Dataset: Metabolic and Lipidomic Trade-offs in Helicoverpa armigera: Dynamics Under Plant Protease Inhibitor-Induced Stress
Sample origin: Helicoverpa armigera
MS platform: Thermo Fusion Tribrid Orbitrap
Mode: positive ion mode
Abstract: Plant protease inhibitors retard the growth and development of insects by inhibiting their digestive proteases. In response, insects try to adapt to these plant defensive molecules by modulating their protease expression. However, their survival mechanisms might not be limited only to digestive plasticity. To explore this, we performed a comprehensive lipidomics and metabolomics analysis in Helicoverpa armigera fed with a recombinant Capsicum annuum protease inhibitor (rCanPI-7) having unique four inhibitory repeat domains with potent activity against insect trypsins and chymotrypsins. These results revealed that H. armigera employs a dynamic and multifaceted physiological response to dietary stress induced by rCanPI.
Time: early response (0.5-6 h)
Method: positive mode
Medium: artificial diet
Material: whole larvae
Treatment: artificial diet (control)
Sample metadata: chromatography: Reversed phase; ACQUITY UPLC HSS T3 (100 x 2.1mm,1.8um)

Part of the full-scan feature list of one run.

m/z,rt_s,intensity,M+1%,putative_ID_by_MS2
353.2660,119,1.7e6,23,
316.3189,123,3.2e6,20,
349.2325,123,2.6e6,21,
301.1389,123,1.4e6,17,
277.2146,125,2.9e6,21,
317.2065,125,2.2e6,19,
351.2483,127,3.8e6,21,
485.2876,129,2.5e6,34,C29H41O6+
295.2253,129,1.9e6,18,C18H31O3+
502.3141,129,1.8e6,28,
836.5410,130,2.0e6,56,
293.2102,130,1.3e6,14,
383.2888,130,1.3e6,17,C21H39N2O4+
838.5576,130,1.3e6,-,
325.2362,130,1.3e6,21,
542.3218,132,3.0e7,29,C26H50NNaO7P+
558.2958,132,3.7e6,37,
801.9882,132,2.5e6,90,
610.3092,132,1.1e6,-,
1061.6547,134,1.0e7,55,C52H100N2NaO14P2+
520.3637,134,4.7e6,28,
482.3237,134,1.8e6,29,
520.3403,136,9.1e8,28,
1039.6723,136,5.6e7,61,
1040.6298,136,1.1e6,88,
997.6255,137,2.4e7,52,
520.3308,137,1.5e7,23,
520.3176,137,6.3e6,36,
502.3294,137,2.4e6,24,
521.3194,137,1.8e6,-,
1050.6596,137,1.2e6,112,
599.3193,137,1.1e6,33,C27H51O12P [M+H]+
478.2929,139,1.3e8,26,
955.5789,139,6.4e6,55,
337.2736,139,5.6e6,23,C21H37O3+
1019.6079,139,3.0e6,53,
500.2750,139,2.1e6,32,
520.3701,139,1.8e6,28,
524.2977,143,4.4e6,24,C24H47NO9P+
424.3421,146,5.3e6,32,C25H46NO4+
409.3061,148,3.7e7,24,C23H41N2O4+
504.3239,148,9.1e6,34,
950.6213,148,2.9e6,64,
487.2973,148,1.6e6,31,
431.2881,150,4.9e6,26,C23H40N2NaO4+
508.3399,153,1.8e6,30,
374.3628,157,4.9e6,24,C22H48NO3+
330.3366,162,7.7e7,22,C20H44NO2+
395.2767,164,1.1e6,25,
286.3104,176,2.6e6,19,
814.5574,176,1.6e6,47,
496.3401,178,8.5e7,26,C24H51NO7P+
518.3221,178,1.2e7,27,C24H50NNaO7P+
534.2957,178,1.2e6,27,
356.3522,182,1.9e7,25,
400.3420,189,4.3e6,26,CAR 16:0; C23H45NO4 [M+H]+
385.3059,192,5.3e6,23,Gln-C16:0; C21H40N2O4 [M+H]+
544.3375,194,3.4e7,26,C26H52NO7P [M+Na]+
522.3793,194,1.9e6,31,
612.3251,194,1.6e6,23,
1065.6859,196,7.1e6,58,
560.3113,196,3.1e6,31,
805.0118,196,1.8e6,86,
1017.6883,196,1.4e6,51,
522.3559,198,3.8e8,28,C26H53NO7P+
1043.7039,198,9.8e6,57,C52H105N2O14P2+
454.2929,198,1.6e6,25,LPE 16:0; C21H44NO7P [M+H]+
480.3086,200,3.7e7,25,LPE 18:1; C23H46NO7P [M+H]+
522.3465,200,5.9e6,20,
1001.6573,200,4.0e6,55,
522.3330,200,2.9e6,32,
1023.6392,200,1.9e6,44,
502.2913,200,1.8e6,25,C23H46NNaO7P+
339.2893,200,1.6e6,28,C21H39O3+
522.3261,200,1.4e6,26,
426.3580,210,8.9e6,27,CAR 18:1; C25H47NO4 [M+H]+
411.3219,214,7.8e6,24,C23H43N2O4+
309.2425,214,4.9e6,20,
277.2163,214,1.7e6,19,C18H29O2+
433.3039,214,1.7e6,21,
331.2244,214,1.5e6,22,
1006.6389,218,3.4e6,63,
1028.6210,218,2.5e6,69,
485.2901,219,3.1e7,32,C29H41O6+
502.3167,219,2.7e7,32,C29H44NO6+
523.2457,219,6.5e6,31,
530.3478,219,3.5e6,38,C31H48NO6+
548.3714,219,2.4e6,29,
337.2010,219,1.6e6,15,C19H29O5+
507.2720,221,1.4e7,30,
529.3273,223,2.4e6,29,
510.3557,230,2.3e6,27,
402.3943,260,2.4e6,26,C24H52NO3+
377.2664,262,1.5e6,23,
358.3682,266,3.9e7,24,C22H48NO2+
534.4522,266,2.5e6,35,C33H60NO4+
311.2582,280,4.3e6,21,C19H35O3+
279.2319,280,1.3e6,21,
314.3421,286,1.1e6,24,
315.2530,288,1.9e7,20,Dibutyl sebacate; C18H34O4 [M+H]+
337.2350,288,1.0e7,20,
524.3714,288,6.8e6,-,C26H55NO7P+
259.1904,288,2.0e6,16,
695.3926,297,2.6e6,40,
674.4635,298,1.2e7,44,
654.3326,298,8.7e6,37,
679.4185,298,8.1e6,43,
659.2877,298,2.0e6,37,
637.3059,298,1.9e6,38,
428.3734,300,4.7e6,28,
427.3032,302,6.4e6,23,
525.3746,311,1.9e6,17,
546.3534,311,1.8e6,29,LPC 18:0; C26H54NO7P [M+Na]+
601.3715,315,1.5e6,37,
563.3492,322,1.2e6,31,
428.4098,331,6.4e6,26,C26H54NO3+
353.2662,337,3.1e6,20,
532.4000,344,4.8e6,34,C32H54NO5+
537.3553,344,3.0e6,35,
437.3415,344,3.0e6,35,
455.3521,344,2.6e6,34,
640.4788,351,2.5e6,38,
423.3624,355,1.9e7,32,
523.3762,355,1.2e7,34,C32H52NaO4+
441.3729,355,6.4e6,32,C30H49O2+
405.3517,355,3.8e6,33,C30H45+
518.4209,355,2.9e6,33,C32H56NO4+
501.3941,355,1.7e6,36,C32H53O4+
539.3501,355,1.4e6,35,
624.4840,359,1.8e6,38,C36H66NO7+
408.3085,366,1.8e6,23,
521.3604,384,1.4e6,30,
456.4050,410,1.7e6,30,CAR 20:0; C27H53NO4 [M+H]+
455.3346,412,6.1e6,27,
814.5601,412,2.3e6,47,
527.3371,412,1.4e6,39,C32H47O6+
812.5443,413,1.2e6,50,C44H79NO10P+
608.4890,413,1.1e6,36,C36H66NO6+
816.5757,428,3.7e6,51,
838.5576,428,1.7e6,50,
338.3418,428,1.5e6,-,C22H44NO+
434.3632,432,2.0e7,29,C27H48NO3+
357.3153,432,8.2e6,26,C25H41O+
439.3184,432,3.3e6,30,C27H44NaO3+
339.3047,432,2.6e6,26,C25H39+
456.4414,434,2.9e7,30,C28H58NO3+
796.5496,435,1.3e6,52,C44H78NO9P [M+H]+
381.2976,441,5.5e6,24,
739.6066,441,1.4e6,44,
818.5916,459,1.1e6,50,C44H85NO10P+
413.2664,463,1.8e6,25,
925.5211,463,1.3e6,49,
391.2844,465,3.2e6,27,
814.5601,472,1.2e6,49,
799.5684,474,2.2e6,-,
796.5495,478,3.0e6,48,C44H78NO9P [M+H]+
798.5649,479,4.6e6,-,C44H81NO9P+
528.4991,487,1.6e6,-,C32H66NO4+
671.4863,507,2.4e6,40,
484.4729,509,9.6e7,32,C30H62NO3+
666.5308,509,5.2e6,43,C39H72NO7+
615.4599,509,3.2e6,40,C36H64NaO6+
632.3949,509,3.1e6,46,
610.5046,509,2.4e6,39,C36H68NO6+
615.3684,509,1.5e6,46,
617.4763,509,1.5e6,37,
484.4645,510,1.2e6,-,
673.5021,512,2.7e6,42,
360.3236,514,2.2e6,26,
675.6765,516,2.0e7,49,C44H87N2O2+
338.3416,516,1.4e7,24,C22H44NO+
774.5652,516,1.2e6,-,
934.6407,518,1.8e7,61,
939.5957,518,3.5e6,67,
772.5492,520,1.1e6,46,
431.1789,524,2.8e7,28,
800.5807,524,3.4e6,49,
798.5648,527,5.5e6,48,C44H81NO9P+
381.3726,535,2.7e6,27,C25H49O2+
687.5311,538,9.3e6,46,
709.5130,538,1.3e6,45,
556.5302,540,2.2e6,36,C34H70NO4+
668.5466,542,1.6e6,42,C39H74NO7+
612.5202,544,1.7e6,40,C36H70NO6+
647.4864,551,1.1e6,42,
502.4256,553,1.0e7,34,C32H56NO3+
736.4917,553,1.3e6,46,PE 36:6; C41H70NO8P [M+H]+
425.3778,553,1.1e6,34,
778.5386,555,7.9e6,50,C44H76NO8P [M+H]+
507.3809,555,3.1e6,35,
645.4704,555,1.2e6,40,
671.4859,559,1.4e6,38,
556.5301,562,5.4e6,36,C34H70NO4+
800.5802,564,5.6e6,46,
675.5175,564,3.0e6,43,
876.5599,564,1.5e6,49,PI 36:4; C45H79O13P [M+NH4]+
655.4914,566,2.4e6,43,
774.5648,566,1.4e6,48,
559.4722,568,1.7e6,42,C36H63O4+
673.5279,570,4.1e6,40,C37H73N2O6P [M+H]+
599.4648,570,2.3e6,44,
577.4828,570,1.3e6,38,C36H65O5+
653.4753,577,3.8e6,37,
728.5226,577,3.1e6,41,C40H75NO8P+
648.5199,577,1.8e6,42,
663.5307,579,4.4e6,41,C39H71N2O6+
512.4818,579,2.3e6,42,
512.5040,581,3.4e8,35,C32H66NO3+
689.5464,581,6.7e6,46,
534.4856,581,1.7e6,34,C32H65NNaO3+
804.5540,587,6.0e6,57,C46H79NO8P+
754.5382,588,1.3e7,42,
597.4490,588,2.7e6,40,
711.5285,588,1.6e6,44,C41H72N2NaO6+
776.5206,588,1.3e6,47,
782.4705,588,1.2e6,42,
738.5071,590,5.7e7,45,PE 36:5; C41H72NO8P [M+H]+
431.3519,590,7.1e6,34,C28H47O3+
760.4890,590,3.5e6,52,C41H72NO8P [M+Na]+
633.4967,590,2.4e6,40,
575.4669,592,4.1e6,46,
780.5211,592,1.9e6,53,
780.5546,594,3.6e8,48,C44H78NO8P [M+H]+
802.5357,594,3.0e7,51,C44H78NO8P [M+Na]+
592.4934,594,7.7e6,42,C36H66NO5+
852.5599,594,3.8e6,49,PI 34:2; C43H79O13P [M+NH4]+
870.5232,594,2.8e6,49,
803.0373,594,2.1e6,19,
835.5330,594,1.1e6,38,C43H79O13P [M+H]+
675.5437,596,3.1e7,41,C37H75N2O6P [M+H]+
697.5258,596,3.1e6,44,C37H75N2NaO6P+
409.4038,596,2.1e6,28,C27H53O2+
665.5466,596,1.1e6,-,C39H73N2O6+
595.5130,598,1.7e6,13,
584.5613,599,1.6e6,42,
591.4986,599,1.1e6,-,
631.4914,603,1.1e6,-,C37H68O6 [M+Na]+
535.4721,605,1.3e6,40,C34H63O4+
657.5075,605,1.2e6,59,
607.4933,605,1.2e6,41,C37H67O6+
617.5145,605,1.1e6,48,
764.5439,607,3.3e6,45,PG 34:2; C40H75O10P [M+NH4]+
688.4914,607,1.5e6,45,
687.5437,607,1.4e6,41,SM 33:2;O2; C38H75N2O6P [M+H]+
553.4828,607,1.3e6,38,C34H65O5+
650.5356,609,1.3e7,44,C39H68O6 [M+NH4]+
717.5543,609,4.1e6,46,
561.4878,609,4.0e6,40,C36H65O4+
615.4984,609,1.4e6,37,
655.4909,611,8.9e6,41,C39H68O6 [M+Na]+
878.5754,611,5.6e6,49,PI 36:3; C45H81O13P [M+NH4]+
768.5540,611,5.0e6,47,
596.5252,611,3.9e6,41,C36H70NO5+
601.4804,611,3.8e6,41,
579.4984,611,3.4e6,40,C36H67O5+
691.5625,611,1.2e6,-,
629.4754,611,1.1e6,48,C37H66NaO6+
786.5275,612,2.2e6,47,PS 36:3; C42H76NO10P [M+H]+
742.5384,615,5.6e6,45,C41H76NO8P [M+H]+
633.5090,615,1.8e6,40,
730.5386,617,3.9e7,44,C40H77NO8P+
752.5203,617,3.8e6,47,C40H76NO8P [M+Na]+
526.5194,617,1.4e6,35,C33H68NO3+
778.5363,621,2.8e6,49,
396.4199,621,1.9e6,29,
677.5599,621,1.6e6,44,
762.5046,622,7.9e6,44,C41H74NO8P [M+Na]+
594.5092,622,4.4e6,-,C36H68NO5+
568.4937,622,3.5e6,32,C34H66NO5+
659.5118,622,3.3e6,44,
736.4894,622,2.3e6,44,C39H72NO8P [M+Na]+
802.5958,622,1.4e6,48,C44H85NO9P+
740.5229,624,2.4e8,46,PE 36:4; C41H74NO8P [M+H]+
756.5538,624,7.3e7,47,
714.5071,624,7.2e7,42,PE 34:3; C39H72NO8P [M+H]+
806.5707,624,4.4e6,52,C46H81NO8P+
551.4672,624,3.1e6,36,C34H63O5+
689.5593,626,6.3e6,44,
599.5036,626,2.4e6,-,
202.0777,626,1.5e6,-,
584.5612,626,1.4e6,38,C36H74NO4+
782.5702,628,1.7e9,49,
782.5370,629,8.9e6,48,
782.5280,631,9.5e6,45,
783.5562,631,6.9e6,-,
783.5298,631,4.9e6,21,
782.6254,631,3.5e6,-,
577.4829,631,2.6e6,45,C36H65O5+
782.5037,631,2.1e6,53,
1184.3407,631,1.9e6,107,
570.5095,633,1.2e6,41,C34H68NO5+
701.5591,635,2.5e7,43,C39H77N2O6P [M+H]+
782.6135,635,8.3e6,-,
719.5709,635,2.9e6,38,C39H79N2O7P [M+H]+
782.6374,635,1.6e6,-,
794.5638,635,1.4e6,-,
596.5253,636,3.7e6,43,C36H70NO5+
793.5587,636,2.1e6,112,
702.5069,636,1.7e6,69,C38H73NO8P+
1184.8428,638,2.8e6,41,
882.5967,641,2.3e6,-,
1196.3355,641,1.6e6,96,
1195.3316,641,1.1e6,-,
626.5355,643,4.2e6,40,C37H72NO6+
1194.8180,643,3.0e6,93,
796.5924,645,1.8e6,60,
744.5538,646,2.7e7,46,C41H78NO8P [M+H]+
661.5279,646,2.0e7,37,C36H74N2O6P+
880.5909,646,1.5e7,48,PI 36:2; C45H83O13P [M+NH4]+
652.5512,646,8.5e6,49,
728.5232,646,3.9e6,43,
863.5650,646,3.6e6,53,C45H83O13P [M+H]+
690.5076,646,2.5e6,47,C37H73NO8P+
603.5346,646,2.1e6,33,C39H71O4+
872.5376,646,1.8e6,58,
805.0538,646,1.7e6,32,
731.5712,646,1.7e6,-,
960.7492,646,1.4e6,-,
510.4880,646,1.4e6,40,
683.5104,646,1.3e6,-,C36H73N2NaO6P+
606.5093,646,1.3e6,56,DG 34:4; C37H64O5 [M+NH4]+
820.5262,646,1.2e6,51,
540.5351,648,1.9e8,37,C34H70NO3+
804.5513,648,3.8e7,47,
808.5852,648,3.9e6,48,
778.5361,648,2.3e6,-,C42H78NNaO8P+
657.5063,648,1.7e6,46,
534.4881,648,1.6e6,44,
766.5361,648,1.4e6,48,C41H78NNaO8P+
766.5585,648,1.1e6,46,C40H77O10P [M+NH4]+
770.5700,650,1.8e7,47,C43H81NO8P+
792.5505,650,1.3e6,-,
788.5431,652,8.2e6,46,PS 36:2; C42H78NO10P [M+H]+
724.5284,652,2.4e6,31,C41H74NO7P [M+H]+
703.5388,652,1.9e6,-,
738.5051,654,7.8e6,48,C39H74NO8P [M+Na]+
566.5508,654,2.1e6,32,C36H72NO3+
962.7651,654,1.5e6,57,
716.5230,655,2.4e8,43,PE 34:2; C39H74NO8P [M+H]+
724.5721,655,2.3e6,43,
706.5390,655,2.0e6,50,C38H76NO8P [M+H]+
575.5035,655,1.3e6,45,
725.5569,657,2.5e6,48,
742.5385,659,2.1e8,45,PE 36:3; C41H76NO8P [M+H]+
703.5751,659,1.3e8,45,
764.5201,661,5.5e6,45,C41H76NO8P [M+Na]+
733.5851,661,2.2e6,47,
732.5541,662,2.1e7,44,
745.5852,664,1.4e7,37,
758.6064,664,4.0e6,54,
715.5753,664,3.7e6,52,SM 35:2;O2; C40H79N2O6P [M+H]+
745.5461,664,3.1e6,-,
628.5513,664,1.8e6,58,
766.5391,664,1.3e6,33,
758.5698,666,8.3e8,46,C42H81NO8P+
780.5525,666,1.4e7,48,
279.2317,666,2.0e6,22,C18H31O2+
769.5593,666,1.4e6,-,
654.5668,668,1.9e6,53,
632.5249,669,3.8e6,46,DG 36:5; C39H66O5 [M+NH4]+
882.6076,669,2.1e6,52,PI 36:1; C45H85O13P [M+NH4]+
784.5528,671,1.1e7,51,
784.5435,671,7.0e6,50,
758.5376,671,5.9e6,48,
784.5308,671,3.1e6,47,
768.5546,671,1.5e6,-,
784.5190,671,1.5e6,43,
675.5438,671,1.3e6,47,C37H76N2O6P+
784.6408,673,2.0e6,-,
518.4931,673,1.7e6,35,C34H64NO2+
784.5857,674,9.2e8,48,
687.5436,674,1.9e6,57,
798.6086,674,1.2e6,-,
730.5382,676,9.2e6,50,C40H77NO8P+
705.5924,676,3.1e6,45,
795.5758,676,1.9e6,-,
705.5557,676,1.2e6,38,
784.5689,678,7.3e6,-,
783.0722,678,1.6e6,23,
808.5868,678,1.2e6,59,
806.5670,679,2.1e7,51,
793.5575,679,1.2e6,110,
1198.8585,679,1.1e6,41,
812.6079,681,2.2e6,17,
796.0783,681,1.4e6,-,
1185.3483,681,1.1e6,104,
612.5926,683,1.5e6,32,C38H78NO4+
807.0695,683,1.2e6,-,
610.5417,685,1.2e6,42,
810.6008,686,1.5e7,54,C46H84NO8P [M+H]+
746.5690,686,9.4e6,43,C41H80NO8P [M+H]+
582.5092,686,5.3e6,38,
740.5215,686,2.7e6,-,
808.5716,686,2.1e6,14,
750.5443,686,1.2e6,46,
718.5385,688,6.1e7,47,C39H77NO8P+
747.6012,688,1.8e7,47,C41H84N2O7P+
790.5594,688,1.3e6,52,
726.5436,690,2.2e7,45,C41H77NO7P+
717.5908,690,1.2e7,43,SM 35:1;O2; C40H81N2O6P [M+H]+
